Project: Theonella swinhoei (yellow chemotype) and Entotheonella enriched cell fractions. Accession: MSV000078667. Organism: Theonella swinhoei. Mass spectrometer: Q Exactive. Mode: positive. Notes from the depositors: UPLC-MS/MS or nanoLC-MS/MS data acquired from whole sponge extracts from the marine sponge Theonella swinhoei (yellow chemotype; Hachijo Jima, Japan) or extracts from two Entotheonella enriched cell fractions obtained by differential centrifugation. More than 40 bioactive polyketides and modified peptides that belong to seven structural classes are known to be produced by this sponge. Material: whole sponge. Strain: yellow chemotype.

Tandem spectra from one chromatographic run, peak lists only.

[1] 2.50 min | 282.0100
     Ion m/z          int
    260.9618           62
    258.9640          127
    255.9824          161
    254.9855          160
    253.9845          484
    237.9718          320
    236.9756          290
    236.0772           93
    235.9742          999
    234.9615          136
    219.9847           93
    218.9839          367
    218.0669           71
    216.9513           70
    192.9866           76
    191.9900           83
    190.9890          316
    189.0611           64

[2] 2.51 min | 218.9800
     Ion m/z          int
    218.9838          999
    202.9702           16
    201.9740           13
    200.9727           49
    194.9763           10
    192.9866           37
    191.9900           44
    191.0768           27
    190.9888          145
    189.0610           24
    182.9630            8
    178.0193           10
    175.0452           14
    171.0140            8
    165.0609            9
    162.9938           10
    161.0296           14
    147.0501           14

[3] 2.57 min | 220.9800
     Ion m/z          int
    220.9814          489
    219.1747           68
    218.9838          999
    218.0869           54
    200.9736           45
    200.0767           67
    192.9863           66
    191.9899           66
    191.0767           39
    190.9889          176
    178.0193           30
    176.0773           42
    175.0451           28
    161.0295           34
    149.0234           39
    145.0651           29
    123.0141           31
    105.0037           49

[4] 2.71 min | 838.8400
     Ion m/z          int
    227.9548           36
    226.9516          999
    158.9642          410
     90.9772          240

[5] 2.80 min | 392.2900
     Ion m/z          int
    167.0341           73
    150.0267           99
    149.0235          999
    120.0036          163
     71.0864          145
     57.0708           96

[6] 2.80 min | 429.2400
     Ion m/z          int
    226.9517          230
    191.0402           89
    158.9642          974
    154.0838           32
    150.0135           41
    135.9775           35
    120.0037          111
     90.9773          999
     60.0816           43

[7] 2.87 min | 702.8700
     Ion m/z          int
    357.1125          115
    285.1218           22
    280.0925          114
    221.0193           28
    214.0061           23
    206.0247          142
    192.0470           27
    191.0543           40
    190.0509          999
    184.0020           26
    170.0787           43
    169.9854           29
    168.0692          247
    154.0837           22
    132.1013           28
    118.0615           83
    104.1074          119
     92.0384           24

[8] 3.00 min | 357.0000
     Ion m/z          int
    206.0459           93
    206.0246           35
    204.1228           62
    204.0868           33
    202.1073          209
    191.0536           36
    190.1075          566
    190.0509          999
    190.0244           40
    189.1237           63
    180.0081           46
    179.0050          816
    168.0690          118
    154.0535           33
    135.0151          239
    130.9775           44
     91.0581          112
     60.0816           54

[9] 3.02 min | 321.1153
     Ion m/z          int
    190.1072           47
    179.0054           28
    170.0647           52
    170.0482          224
    169.0723           55
    168.0690          999
    168.0442          110
    162.1128           32
    158.1178           45
    154.0533          256
    144.1018           32
    132.1022           86

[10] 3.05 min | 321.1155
     Ion m/z          int
    204.1227           42
    182.0598           59
    170.0646           60
    170.0483          181
    169.0721           61
    168.0690          999
    168.0441          101
    158.1175           51
    154.0533          260
    146.1175           53
    145.0497           38
    144.1021           59
    132.1020           71
    127.0390           40
    103.0393           36
     85.0290          124
     60.0817           40
     58.0660           37

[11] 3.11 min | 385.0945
     Ion m/z          int
    205.0435           39
    204.0416          999
    203.1023           45
    187.0150          411
    182.0599           82
    172.9992           76
    168.0690           24
    148.0041          219

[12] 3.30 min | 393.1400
     Ion m/z          int
    198.0702           21
    197.0785           23
    196.0753          285
    167.0340           70
    150.0268          120
    149.0235          999
     71.0864          146
     57.0708           97

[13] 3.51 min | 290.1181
     Ion m/z          int
    244.0750          103
    202.1005           32
    202.0811           56
    201.0886          114
    200.0854          999
    185.0619           49
    185.0016           24
    143.0273           23
    141.0118          169
    136.0620           25
     60.0816           58
     59.0738           24
     58.0659           50

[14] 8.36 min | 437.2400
     Ion m/z          int
    437.2357          863
    167.0339          129
    150.0267          117
    149.0235          999
     74.0971           22
     71.0865          144

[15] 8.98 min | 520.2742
     Ion m/z          int
    467.2583          100
    405.2160           50
    369.2087           94
    368.7081          157
    368.2155          134
    359.7025           45
    344.1885           83
    343.6892          196
    299.0622          122
    186.1064          144
    185.0981          196
    182.0903          184
    181.0861          999
    167.0559           74
    153.0913           50
    135.0806          159
    125.0963           77
    112.0873           46

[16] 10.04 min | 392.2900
     Ion m/z          int
    167.0340           74
    150.0267          108
    149.0234          999
     71.0863          154
     57.0708           96

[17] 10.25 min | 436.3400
     Ion m/z          int
    393.2980           50
    198.1126           30
    181.0858          170
    167.0340          128
    150.0268           77
    149.0235          999
     74.0973           32
     71.0863          130

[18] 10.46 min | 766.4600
     Ion m/z          int
    736.4127          999
    706.4024          458
    704.4236           50
    688.3911          144
    686.4089           37
    582.3134          457
    539.3063           98
    509.2967          333
    508.3129          344
    491.2863          391
    473.2746           38
    459.2600          188
    441.2499           38
    181.0860          128
    175.1191          150
    163.0752           57
    158.0924           75
    112.0873           43

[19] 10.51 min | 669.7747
     Ion m/z          int
    656.1126           54
    628.1207           64
    569.0474           42
    359.0281           53
    297.0814           41
    281.0616           42
    228.1593          202
    201.1679           58
    200.1646          999
    195.1496           45
    193.1335          130
    186.1491          125
    185.0979           76
    184.0901           60
    167.1541           53
    165.1380           78
    115.0869          180
    107.9670           42

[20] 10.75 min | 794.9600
     Ion m/z          int
    764.4332          156
    763.4307          535
    762.4280          999
    733.4207          237
    732.4177          439
    714.4075           97
    609.3320          233
    608.3290          563
    565.3238          102
    536.3175          149
    535.3170          465
    534.3289          473
    518.3049          133
    517.3023          361
    485.2759          196
    181.0859          160
    175.1191          397
    163.0753           95

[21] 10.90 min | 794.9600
     Ion m/z          int
    764.4366          227
    763.4310          557
    762.4281          999
    733.4208          165
    732.4176          319
    714.4072          123
    609.3321          209
    608.3290          531
    565.3237          140
    536.3163          192
    535.3141          565
    534.3287          257
    518.3050          207
    517.3022          599
    486.2779          135
    485.2757          350
    181.0859          140
    175.1191          175

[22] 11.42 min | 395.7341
     Ion m/z          int
    355.0798           60
    242.9541          109
    203.1507           35
    198.9645           36
    198.1125          172
    186.1235           35
    182.0894          117
    181.0860          999
    175.1195           61
    163.0756           34
    153.0911          102
    135.0806          196
    125.0962           91
    107.9673           32
    107.0859           65

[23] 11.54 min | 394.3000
     Ion m/z          int
    242.9546           23
    198.1129           25
    181.0861          168
    168.0370           38
    167.0343           60
    155.0103           25
    153.0173           27
    152.0246           24
    151.0291           40
    151.0204           26
    150.0268          519
    149.0235          999
    135.0808           35
    121.0652           35
    105.0340           24
     72.0896           46
     71.0863          162
     57.0708          113

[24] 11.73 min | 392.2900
     Ion m/z          int
    167.0340           44
    150.0267          102
    149.0235          999
     71.0864          137
     57.0708           95

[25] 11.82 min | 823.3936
     Ion m/z          int
    733.3300           94
    716.3217          120
    715.3204          270
    705.3365          103
    620.2426           81
    602.2350           97
    592.2509           82
    484.2195           97
    364.1641           84
    318.1482          108
    279.1368          403
    276.1010          113
    219.0801           71
    215.1391          215
    205.0647           88
    166.0534          999
    149.0269          102
    120.0811          371

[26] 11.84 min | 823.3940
     Ion m/z          int
    733.3328           93
    716.3227          124
    715.3193          275
    705.3345          109
    620.2436           85
    602.2368           96
    592.2458           97
    484.2162           94
    473.1764           91
    318.1490          122
    279.1367          396
    276.1017           87
    219.0802           75
    215.1391          217
    205.0649          123
    166.0533          999
    149.0267           93
    120.0811          386

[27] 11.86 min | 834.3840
     Ion m/z          int
    826.3928          143
    727.3152          113
    716.3047           85
    708.3704           82
    508.6768           64
    457.8445           68
    383.2790           59
    279.1365          296
    276.1027           55
    215.1383           95
    201.0498           92
    184.0249           58
    180.1018           50
    177.1020           62
    168.0493           52
    166.0532          999
    149.0274           85
    120.0814          258

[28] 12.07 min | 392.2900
     Ion m/z          int
    167.0340           46
    150.0267          101
    149.0234          999
     71.0863          138
     57.0708           92

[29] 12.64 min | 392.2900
     Ion m/z          int
    167.0340           42
    150.0267          102
    149.0235          999
     71.0863          130
     57.0708          101

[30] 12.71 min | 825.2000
     Ion m/z          int
    634.9590           37
    608.9011           35
    469.1045           64
    403.1198          167
    355.0739          312
    337.0642          999
    311.0857          120
    287.0749           47
    271.0782           52
    265.0431           67
    233.1158           35
    223.0326          366
    205.0223           40
    202.2144           35
    155.0316           47
    149.0233           52
     73.0295           41
     65.0175           34

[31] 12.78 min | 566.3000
     Ion m/z          int
    566.2925           40
    536.2722           68
    535.2712          314
    534.2675          999
    381.1712           80
    380.1680          390
    337.1614           57
    307.1516          119

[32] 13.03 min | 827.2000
     Ion m/z          int
    487.1151           39
    470.1090           40
    469.1063          160
    404.1245           50
    403.1208          186
    356.0763           43
    355.0740          331
    338.0687          144
    337.0641          999
    311.0854          113
    287.0735          106
    271.0785          112
    265.0428          129
    247.0328           79
    223.0326          494
    205.0224           44
    155.0315           82
     73.0292           89

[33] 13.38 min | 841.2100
     Ion m/z          int
    599.1705           99
    418.1405           34
    417.1365          177
    356.0770           54
    355.0748          328
    338.0682          144
    337.0642          999
    319.0528           34
    311.0846          109
    285.0945          235
    265.0430          109
    247.0324           71
    224.0363           35
    223.0327          367
    205.0219           64
    179.0425           32
    131.0704           46
     87.0447           86

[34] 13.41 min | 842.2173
     Ion m/z          int
    599.1683           82
    418.1403           60
    417.1371          156
    356.0791          101
    355.0749          330
    339.0685           49
    338.0682          239
    337.0641          999
    311.0841          118
    286.0976           65
    285.0939          245
    265.0434          110
    247.0328           47
    223.0325          372
    205.0220           52
    179.0425           46
    131.0708           44
     87.0448          122

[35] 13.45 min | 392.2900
     Ion m/z          int
    167.0340           45
    150.0267          102
    149.0235          999
     71.0863          135
     57.0708           95

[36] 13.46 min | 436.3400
     Ion m/z          int
    395.3036           43
    394.3008          322
    393.2972          999
    357.2611           55
    281.1722           63
    256.2352           45
    255.2318          166
    167.0339           85
    155.0099           21
    150.0268           60
    149.0234          752
     87.0446           42
     71.0863          144

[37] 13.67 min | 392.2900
     Ion m/z          int
    167.0340           41
    150.0267          101
    149.0235          999
     71.0863          134
     57.0708           99

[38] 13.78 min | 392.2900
     Ion m/z          int
    167.0340           43
    150.0267          103
    149.0235          999
     71.0863          128
     57.0708           94

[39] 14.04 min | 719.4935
     Ion m/z          int
    719.4910          999
    652.9496            9
    507.4622           10
    463.2596           12
    418.0428           10
    395.3837           11
    305.9754           10
    227.2000           11
    198.2525            9
    187.7718            9
     92.0372           10
     89.0605           34
     75.0853            9
     70.0658           10

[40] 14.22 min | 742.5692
     Ion m/z          int
    710.7196           23
    633.4413           23
    614.1782           21
    381.9789           25
    284.2665          169
    283.2629          999
    262.2520           30
    109.1016           26
     95.0860           39
     89.0603          218
     81.0705           20
     74.0970           24
     69.0705           27
     57.0706           21

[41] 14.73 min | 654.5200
     Ion m/z          int
    599.2549           47
    544.1953           50
    543.1913          175
    487.1280           63
    370.1856           24
    369.1827          109
    314.1247           24
    313.1199          171
    285.2692           28
    284.2665          229
    283.2632          999
    283.1096           44
    257.0574           21
    227.0473           31
    181.0262           83
    133.0861           36

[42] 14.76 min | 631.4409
     Ion m/z          int
    631.4391          999
    375.1979           23
     89.0602            8
     70.0661            5

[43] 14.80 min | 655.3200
     Ion m/z          int
    599.2512           53
    544.1937           74
    543.1907          264
    487.1285           95
    370.1851           33
    369.1826          171
    314.1232           44
    313.1199          227
    285.2691           32
    284.2665          234
    283.2631          999
    283.1095           70
    257.0560           23
    227.0469           48
    181.0262          140
    175.0156           34
    133.0860           42

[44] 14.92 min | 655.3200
     Ion m/z          int
    600.2551           23
    599.2523           68
    544.1944           85
    543.1910          250
    488.1331           26
    487.1276           94
    370.1866           37
    369.1823          167
    314.1226           46
    313.1196          288
    284.2662          222
    283.2629          999
    283.1098           70
    257.0570           32
    227.0465           47
    181.0261          142
    175.0160           34
    133.0861           46

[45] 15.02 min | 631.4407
     Ion m/z          int
    631.4391          999
    375.1987           20

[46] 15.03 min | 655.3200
     Ion m/z          int
    599.2537           51
    544.1942           82
    543.1910          255
    488.1311           26
    487.1285           91
    370.1869           38
    369.1823          173
    314.1230           50
    313.1199          255
    285.2686           27
    284.2668          237
    283.2631          999
    283.1088           65
    257.0571           33
    227.0468           54
    181.0262          147
    175.0152           37
    133.0862           66

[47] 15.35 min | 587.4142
     Ion m/z          int
    587.4126          999
    331.1731           18
    179.0643            7

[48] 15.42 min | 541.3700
     Ion m/z          int
    541.3714          999
    285.2699           19
    284.2668          130
    283.2631           93
    227.1999            5
    198.9750            6
    160.0609           30
     89.0603            7

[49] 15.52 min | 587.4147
     Ion m/z          int
    587.4130          999
    331.1726           14
    327.2898            7
    199.1324            9
    179.0640           21
    109.1015           12
     97.1018            8
     95.0858            7

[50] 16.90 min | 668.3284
     Ion m/z          int
    521.3066           52
    520.3008          124
    474.3777           61
    456.3689           32
    430.2799           25
    311.2945           26
    236.1496          124
    171.0137           36
    150.0206           30
    148.0250          399
    144.1019           28
    118.0491           31
    117.0571           48
    116.0533          999
     88.0222          532
     74.0972           26
     72.0816           79
     59.9911           99

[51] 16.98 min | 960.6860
     Ion m/z          int
    228.2043          132
    227.2007          940
    172.1414          115
    171.1381          999
     89.0605           56

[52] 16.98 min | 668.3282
     Ion m/z          int
    522.3063           22
    521.3031           50
    520.3006           96
    474.3789           30
    236.1492           60
    150.0207           35
    149.0275           27
    148.0250          400
    144.1021           24
    118.0490           54
    117.0567           65
    116.0532          999
     88.0222          536
     74.0972           29
     72.0816           92
     59.9911          106

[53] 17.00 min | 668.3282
     Ion m/z          int
    521.3044           53
    520.2996          128
    474.3771           29
    236.1490           69
    195.0846           23
    171.0139           39
    150.0204           28
    149.0281           23
    148.0250          416
    118.0491           34
    117.0570           63
    116.0532          999
     88.0222          567
     74.0971           24
     72.0815           95
     59.9911          104

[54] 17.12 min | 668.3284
     Ion m/z          int
    521.3042           45
    520.2999          108
    474.3783           24
    236.1497           51
    195.0841           20
    171.0141           32
    150.0209           28
    148.0251          426
    118.0491           31
    117.0570           41
    116.0533          999
     88.0222          536
     72.0816           77
     59.9911           97

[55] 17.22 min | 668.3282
     Ion m/z          int
    521.3039           47
    520.3003          104
    474.3789           29
    456.2575           22
    236.1490           55
    195.0838           27
    171.0138           28
    150.0206           38
    149.0288           25
    148.0250          421
    118.0490           41
    117.0569           63
    116.0532          999
     90.0177           27
     89.0255           20
     88.0222          572
     72.0816           82
     59.9911           97

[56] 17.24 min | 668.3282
     Ion m/z          int
    521.3047           42
    520.2999          101
    474.3796           24
    236.1493           71
    195.0845           22
    171.0141           60
    150.0212           20
    148.0250          425
    118.0491           38
    117.0570           51
    116.0532          999
     88.0222          536
     74.0972           21
     72.0815           77
     59.9911          115

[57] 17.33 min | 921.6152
     Ion m/z          int
    921.6096          999
    777.4930           38
    421.1585           41
    384.7420           32
    228.2047           34
    171.1385           29
    101.0718           46
    100.0755           38
     89.0601           46
     74.0971           27

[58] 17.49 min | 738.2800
     Ion m/z          int
    736.6068          425
    544.1942           69
    543.1903          221
    511.2181          165
    499.3821          143
    498.3791          342
    481.3716           93
    480.3681          206
    476.3842           82
    475.3820          372
    474.3788          999
    457.3714          155
    456.3682          427
    411.1420          223
    237.1525          133
    236.1492          990
    162.1126           55
    144.1019          162

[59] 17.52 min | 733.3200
     Ion m/z          int
    498.3788          281
    496.3638          145
    480.3698          147
    478.3543           83
    475.3820           60
    474.3788          364
    473.3665           68
    472.3635          418
    470.3489          113
    458.2689          133
    457.2648          317
    456.3667          131
    454.3518          198
    418.1455           96
    417.1500          266
    416.1468          999
    236.1492          804
    144.1019          149

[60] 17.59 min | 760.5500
     Ion m/z          int
    684.5520           42
    673.5286           35
    672.5251          126
    671.5218          205
    500.3876           73
    499.3819          327
    498.3787          999
    482.3778           35
    481.3716          166
    480.3680          474
    416.1469           78
    237.1527           85
    236.1491          799
    228.2038          111
    227.2004          775
    162.1128           33
    144.1019          126
    135.0108           59
